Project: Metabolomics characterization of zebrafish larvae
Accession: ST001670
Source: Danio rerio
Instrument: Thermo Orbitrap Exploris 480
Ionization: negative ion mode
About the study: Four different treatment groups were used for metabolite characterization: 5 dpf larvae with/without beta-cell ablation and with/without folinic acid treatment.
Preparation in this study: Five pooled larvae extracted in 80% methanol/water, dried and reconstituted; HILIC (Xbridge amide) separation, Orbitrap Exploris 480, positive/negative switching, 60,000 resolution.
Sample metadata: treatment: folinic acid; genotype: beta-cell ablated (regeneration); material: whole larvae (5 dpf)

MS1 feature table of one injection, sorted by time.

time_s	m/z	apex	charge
466	265.056	2.1e5	-
466	120.032	2.1e5	-
466	272.086	9.3e4	-
466	256.130	7.4e4	-
466	416.215	5.7e4	-
467	87.009	1.2e5	-
467	161.057	1.2e5	-
467	671.271	7.6e4	-
467	202.012	2.7e5	-
467	272.065	1.4e5	-
467	678.279	1.3e5	-
467	113.036	1.1e5	-
467	108.042	1.0e5	-
467	647.265	9.8e4	-
467	677.778	7.5e4	1
467	186.038	5.8e4	-
468	276.098	6.3e5	-
468	648.268	3.7e5	1
468	111.009	2.7e5	-
468	229.023	2.5e5	-
468	137.054	2.4e5	-
468	647.766	2.1e5	1
468	838.349	8.9e4	-
468	387.200	8.1e4	-
468	114.020	7.7e4	-
468	646.763	7.1e4	-
468	91.030	6.5e4	-
468	96.009	5.7e4	-
468	374.114	5.6e4	-
469	342.119	2.1e5	1
469	374.074	1.4e5	-
469	196.895	1.0e5	-
469	275.094	8.4e4	-
469	239.077	2.1e5	-
469	222.062	2.0e5	1
469	104.043	1.2e5	-
469	240.120	6.0e4	-
469	225.099	6.0e4	-
470	188.068	1.1e5	-
470	384.099	7.7e4	-
470	753.806	6.5e4	2
470	670.276	6.1e4	2
471	85.004	5.1e5	-
471	761.813	2.7e5	2
471	780.791	2.0e5	2
471	115.040	1.2e5	-
471	761.312	1.2e5	-
471	722.798	6.3e4	-
471	731.301	5.6e5	-
471	730.800	2.7e5	-
471	730.298	1.5e5	-
471	754.806	1.4e5	2
471	723.299	1.3e5	-
471	780.290	8.4e4	-
471	81.368	6.0e4	-
472	729.796	8.8e4	-
472	760.810	6.4e4	-
472	729.295	5.8e4	-
472	762.817	5.7e4	2
473	156.001	5.6e4	-
473	401.130	2.0e5	1
473	179.038	1.5e5	-
473	458.226	6.0e4	-
473	174.954	5.8e4	-
474	845.850	4.4e5	2
474	864.828	3.9e5	2
474	814.334	3.6e5	-
474	839.343	3.2e5	1
474	813.832	2.0e5	-
474	845.348	1.9e5	-
474	439.085	1.7e5	-
474	341.109	1.2e5	-
474	813.331	1.1e5	-
474	837.841	1.1e5	2
474	807.336	9.7e4	-
474	384.115	7.8e4	-
474	387.115	7.4e4	-
474	812.829	6.2e4	-
475	120.032	2.3e5	-
475	844.847	1.1e5	-
475	202.066	7.1e4	1
475	119.035	3.8e5	-
475	864.326	1.8e5	-
475	90.706	1.3e5	-
476	838.842	2.4e5	-
476	761.757	1.9e5	2
476	357.178	1.5e5	1
476	863.824	1.1e5	-
476	888.297	8.5e4	3
476	365.052	8.1e4	-
476	806.835	8.0e4	-
476	176.949	6.5e4	-
476	784.761	5.8e4	2
477	265.075	8.1e4	-
478	239.077	6.2e5	1
478	353.149	2.1e5	-
478	451.126	1.8e5	-
478	413.170	1.4e5	-
478	711.233	9.0e4	2
478	318.169	8.6e4	-
478	229.094	5.9e4	-
478	278.113	5.5e4	-
478	222.062	4.7e5	1
478	302.147	1.1e5	-
478	96.976	8.8e4	-
478	897.367	7.5e4	2
478	277.033	7.0e4	-
478	399.155	6.6e4	-
479	274.141	4.6e5	1
479	78.959	2.9e5	-
479	156.997	1.4e5	-
480	288.169	1.4e5	-
481	288.131	2.7e5	1
481	252.988	5.6e4	-
483	286.189	1.3e5	-
483	252.039	1.2e5	-
484	485.161	6.2e4	-
486	87.009	8.4e4	-
486	266.088	7.0e4	1
487	274.021	5.7e4	-
487	258.182	2.2e5	-
487	239.115	7.0e4	-
488	83.025	2.2e5	-
488	106.041	1.2e5	-
488	208.119	6.7e4	-
489	109.041	7.0e4	-
490	222.135	2.0e5	1
490	120.032	1.6e5	-
490	205.119	7.9e4	-
492	235.076	7.6e4	-
492	247.093	8.3e4	-
492	243.090	5.8e4	-
493	197.102	4.1e5	-
493	244.093	3.4e5	-
493	243.042	2.1e5	1
493	120.032	2.0e5	-
493	319.037	1.4e5	-
493	296.083	1.1e5	-
493	267.079	1.0e5	-
493	196.099	7.2e4	-
493	343.074	6.7e4	-
493	337.001	6.6e4	-
493	270.003	6.2e4	-
493	259.016	5.5e4	-
494	195.051	4.4e5	-
494	220.088	1.9e5	-
494	197.109	6.5e4	-
495	85.004	5.6e5	1
495	78.959	1.6e5	-
495	111.020	6.4e4	-
496	112.986	1.9e5	-
496	98.025	1.3e5	-
496	272.173	6.6e4	-
496	97.041	5.8e4	-
497	116.929	1.3e5	-
497	78.959	1.5e5	-
501	85.004	4.6e5	-
501	120.032	2.3e5	-
501	260.136	6.4e4	-
502	689.295	6.1e4	-
502	194.906	3.7e5	-
502	232.130	5.7e4	-
504	124.002	3.1e5	-
505	103.015	1.3e5	-
506	244.167	8.1e4	-
510	127.001	4.0e5	-
510	274.152	1.1e5	-
511	172.958	3.4e5	-
511	178.973	1.7e5	-
511	116.929	1.4e5	-
511	94.981	1.1e5	-
511	166.984	9.0e4	-
511	236.065	6.1e4	-
511	232.925	5.9e4	-
514	124.002	2.9e5	1
514	78.959	9.9e4	-
517	680.290	8.1e4	-
518	85.004	4.4e5	-
518	246.146	1.2e5	1
519	112.986	1.5e5	-
519	89.024	1.2e5	-
521	120.032	1.9e5	-
521	763.825	7.4e4	2
521	202.089	7.1e4	-
521	75.009	2.0e5	-
521	121.030	1.7e5	-
521	98.025	1.3e5	-
522	101.024	1.2e5	1
525	232.130	5.9e4	-
527	124.002	2.5e5	-
527	75.009	1.6e5	-
528	121.030	2.1e5	-
528	89.024	1.2e5	-
531	127.001	3.6e5	-
531	119.035	2.9e5	1
531	124.002	2.5e5	1
531	83.025	2.5e5	1
531	112.986	1.9e5	-
531	101.024	1.1e5	-
531	78.959	8.9e4	-
